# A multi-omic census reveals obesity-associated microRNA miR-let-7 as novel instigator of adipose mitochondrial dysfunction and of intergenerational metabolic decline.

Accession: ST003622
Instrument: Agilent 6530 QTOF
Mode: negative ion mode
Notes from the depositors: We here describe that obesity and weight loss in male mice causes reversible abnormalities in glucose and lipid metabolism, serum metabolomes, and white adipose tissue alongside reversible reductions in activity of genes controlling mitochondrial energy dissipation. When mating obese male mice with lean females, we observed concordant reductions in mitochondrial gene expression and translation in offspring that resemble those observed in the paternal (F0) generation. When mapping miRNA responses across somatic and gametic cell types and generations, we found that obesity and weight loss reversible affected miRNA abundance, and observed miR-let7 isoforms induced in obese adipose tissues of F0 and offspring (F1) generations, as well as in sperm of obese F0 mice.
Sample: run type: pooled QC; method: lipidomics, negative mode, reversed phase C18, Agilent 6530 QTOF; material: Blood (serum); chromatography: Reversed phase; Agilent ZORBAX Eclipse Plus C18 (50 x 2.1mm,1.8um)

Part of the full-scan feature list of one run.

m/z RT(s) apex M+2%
172.138 54 2.4e3 -
570.332 54 2.3e3 -
1041.037 54 1.8e3 -
183.136 54 1.5e3 -
195.137 55 3.4e3 -
689.175 55 3.3e3 -
425.256 55 2.4e3 -
551.031 55 1.6e3 -
381.229 56 3.0e3 -
469.026 56 2.8e3 -
349.198 56 1.4e3 -
405.190 56 1.3e3 -
423.140 56 1.1e3 -
634.333 56 3.4e3 -
601.347 56 2.3e3 -
538.997 56 1.7e3 -
202.033 56 1.4e3 -
478.288 56 1.2e3 -
433.222 56 1.1e3 -
118.968 56 1.1e3 -
254.143 56 1.1e3 -
341.109 57 3.3e3 -
116.970 57 3.0e3 -
276.990 57 2.7e3 -
545.013 57 2.3e3 -
674.409 57 1.4e3 -
624.332 57 1.1e3 -
524.314 57 1.1e3 -
291.005 57 3.4e3 -
295.222 57 2.8e3 -
150.997 57 2.7e3 -
291.195 57 2.5e3 -
777.489 57 1.6e3 -
422.133 57 1.4e3 -
255.009 57 1.4e3 -
180.969 57 1.3e3 -
325.193 58 3.3e3 -
269.087 58 3.3e3 -
101.001 58 3.1e3 -
335.033 58 2.9e3 -
